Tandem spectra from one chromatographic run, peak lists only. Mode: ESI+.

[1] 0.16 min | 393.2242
mass/charge	intensity %
115.0753	18.2
116.9663	19.1
149.0231	100.0
150.0218	21.6
195.0367	47.3
216.9522	41.6
229.0014	17.1
234.9560	13.0
244.9370	17.7
271.9399	53.5
274.9369	23.4
276.9127	14.1
286.8397	14.4
288.9122	19.2
289.0201	19.2
289.9494	24.1
290.9536	14.5
293.1013	19.3
310.9402	19.9
332.8652	36.1
332.8814	45.1
332.9250	36.1
332.9669	46.4
332.9901	15.5
374.8528	16.4
374.9334	57.4
376.2586	71.2
393.2259	21.0

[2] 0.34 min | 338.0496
mass/charge	intensity %
71.0383	20.4
73.0353	3.8
88.0641	19.0
90.0607	3.3
105.0889	2.8
124.0405	2.1
177.0424	95.8
179.0399	100.0
194.0672	2.4
230.0432	3.0
232.0416	7.3
283.0455	3.2
285.0469	12.6

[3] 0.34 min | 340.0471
mass/charge	intensity %
71.0387	14.9
73.0359	7.6
88.0642	13.9
90.0614	7.4
177.0420	30.4
179.0398	100.0
181.0363	32.5
232.0435	5.3
234.0410	4.3
285.0463	4.9
287.0424	7.5

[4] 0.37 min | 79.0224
mass/charge	intensity %
61.0091	18.0
62.0178	4.8
62.9884	10.1
63.9962	100.0
64.9662	3.5
79.0188	80.3

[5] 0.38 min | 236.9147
mass/charge	intensity %
136.9397	56.0
138.9382	100.0
236.9151	13.5

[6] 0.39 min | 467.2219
mass/charge	intensity %
112.8955	23.4
114.8931	15.3
136.9403	5.0
138.9395	2.1
210.8745	2.4
212.9666	2.3
218.9408	1.5
220.9465	2.0
270.8261	17.4
270.9409	3.0
284.7946	1.9
286.7997	10.3
292.8760	13.2
294.8725	17.6
302.9563	1.8
308.8519	7.1
310.8468	7.9
316.9149	1.6
334.6920	3.3
368.8039	6.0
368.8530	3.5
368.8642	1.7
368.8729	3.7
368.9041	1.6
384.9189	2.6
407.0243	2.1
407.1610	3.0
467.2245	100.0

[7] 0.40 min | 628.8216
mass/charge	intensity %
112.8953	28.7
136.9393	52.6
138.9370	21.4
176.8735	9.8
210.8753	8.4
234.9184	90.6
236.9133	57.0
260.7596	50.1
264.7525	6.8
268.8339	15.0
284.8045	32.3
292.8745	18.2
308.8489	22.7
332.8954	66.4
334.6927	41.9
334.8935	93.4
336.6924	6.8
358.7383	20.7
430.8651	10.6
432.6722	36.0
432.8705	35.4
456.7168	7.9
528.8510	8.5
530.6500	100.0
530.8123	10.7
530.8440	71.3
554.7029	12.7
628.8268	62.3

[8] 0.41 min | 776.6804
mass/charge	intensity %
112.8967	15.7
114.8926	14.6
136.9384	12.8
234.9200	13.2
268.8214	10.5
286.8016	13.6
308.8483	56.0
310.8480	51.8
332.8918	32.9
334.6901	18.4
334.8939	10.9
358.7345	33.1
384.7764	27.1
408.8158	14.9
470.5710	16.0
480.7509	23.2
482.5486	21.2
482.7556	42.9
482.7742	13.9
498.6882	10.3
506.6064	14.5
506.7954	20.7
580.5374	31.0
580.7288	100.0
604.7951	18.1
678.5065	21.6
678.6951	43.1
776.6832	54.4

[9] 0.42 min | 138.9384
mass/charge	intensity %
61.0140	4.6
62.0204	9.0
62.9917	1.3
63.9988	14.2
79.0228	57.7
94.9324	5.0
138.9408	100.0

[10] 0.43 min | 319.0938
mass/charge	intensity %
94.9285	2.6
112.8967	2.6
122.9225	1.2
136.9397	20.1
138.9378	38.6
218.9418	8.8
220.9007	0.8
220.9398	17.0
234.9155	1.8
236.9127	9.8
274.9074	2.1
319.0925	100.0

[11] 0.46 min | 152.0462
mass/charge	intensity %
135.0977	100.0

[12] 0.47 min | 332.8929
mass/charge	intensity %
136.9393	100.0
234.9165	59.7
332.8967	17.3

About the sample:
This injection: method: positive ion mode; run type: pooled QC
Title: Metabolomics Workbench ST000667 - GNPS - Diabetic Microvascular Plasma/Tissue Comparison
